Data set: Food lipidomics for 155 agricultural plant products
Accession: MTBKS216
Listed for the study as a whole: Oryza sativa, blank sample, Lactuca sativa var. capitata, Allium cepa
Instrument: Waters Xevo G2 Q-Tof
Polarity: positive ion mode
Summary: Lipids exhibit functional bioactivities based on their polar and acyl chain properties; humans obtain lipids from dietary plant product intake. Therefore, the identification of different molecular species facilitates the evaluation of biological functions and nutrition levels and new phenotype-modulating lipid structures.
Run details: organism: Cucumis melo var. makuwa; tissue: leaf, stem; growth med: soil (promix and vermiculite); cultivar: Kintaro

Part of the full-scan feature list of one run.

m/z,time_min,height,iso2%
1010.846,7.77,1.3e3,19
780.705,7.79,1.1e3,-
995.331,7.79,5.5e2,-
155.118,7.79,5.0e2,-
953.778,7.79,3.6e2,-
818.722,7.80,1.2e3,-
996.873,7.80,4.7e2,-
1037.908,7.80,4.6e2,-
142.124,7.80,4.0e2,-
895.546,7.80,3.8e2,-
129.100,7.80,3.5e2,-
536.374,7.81,6.6e2,-
444.377,7.81,5.1e2,-
921.758,7.83,1.4e3,-
781.681,7.83,1.2e3,-
714.500,7.83,8.2e2,-
806.708,7.83,4.5e2,-
170.127,7.85,1.2e3,-
712.493,7.85,1.1e3,-
756.544,7.85,7.2e2,-
137.134,7.85,5.8e2,-
773.632,7.85,5.3e2,-
553.434,7.85,5.1e2,-
883.752,7.88,7.7e2,-
163.147,7.88,7.5e2,-
894.567,7.88,6.7e2,-
890.043,7.88,6.1e2,-
716.509,7.88,4.9e2,-
793.663,7.88,4.8e2,-
217.120,7.88,4.1e2,-
1023.905,7.88,3.5e2,-
1036.870,7.92,1.4e3,35
539.463,7.92,4.3e2,-
711.473,7.92,3.6e2,-
301.213,7.92,3.4e2,-
885.771,7.95,6.7e2,-
806.739,7.95,3.5e2,-
940.791,7.97,1.5e3,-
987.844,7.97,1.1e3,-
927.789,7.97,5.6e2,-
945.801,7.97,4.8e2,-
928.808,7.97,4.5e2,-
691.505,7.97,4.4e2,-
392.282,7.97,3.8e2,-
899.042,7.97,3.5e2,-
901.728,8.02,1.6e3,-
794.724,8.02,1.6e3,-
925.825,8.02,8.5e2,-
917.686,8.02,6.1e2,-
1026.866,8.02,5.1e2,-
757.540,8.02,3.7e2,-
836.756,8.02,3.7e2,-
966.822,8.04,1.3e3,-
1012.858,8.04,1.1e3,-
794.744,8.04,9.3e2,-
1036.905,8.04,8.1e2,-
952.831,8.04,5.5e2,-
901.718,8.06,1.0e3,-
858.747,8.06,6.7e2,-
873.595,8.06,3.5e2,-
782.724,8.07,1.5e3,-
966.799,8.07,1.2e3,-
911.798,8.07,5.9e2,-
784.579,8.07,5.2e2,-
943.653,8.07,5.0e2,-
391.286,8.08,1.4e3,-
125.107,8.08,7.7e2,-
859.769,8.08,5.7e2,-
823.754,8.08,4.0e2,-
756.532,8.08,3.9e2,-
410.393,8.08,3.7e2,-
114.095,8.08,3.7e2,-
156.134,8.08,3.5e2,-
538.451,8.09,1.5e3,-
704.638,8.09,1.0e3,-
1171.348,8.09,7.0e2,-
151.123,8.09,4.5e2,-
1172.334,8.09,3.6e2,-
699.644,8.10,8.8e2,-
784.735,8.10,3.7e2,-
820.739,8.11,1.5e3,-
392.288,8.11,6.0e2,-
892.534,8.11,4.5e2,-
780.679,8.11,4.5e2,-
137.109,8.11,3.3e2,-
199.167,8.11,3.3e2,-
923.791,8.12,9.7e2,-
861.768,8.12,5.0e2,-
207.160,8.12,5.0e2,-
783.718,8.13,7.2e2,-
705.633,8.13,7.0e2,-
129.104,8.13,5.7e2,-
190.958,8.14,8.5e2,-
171.149,8.14,5.9e2,-
691.523,8.14,3.7e2,-
797.766,8.14,3.4e2,-
780.550,8.15,7.1e2,-
689.497,8.15,6.4e2,-
338.343,8.15,3.7e2,-
782.572,8.15,3.3e2,-
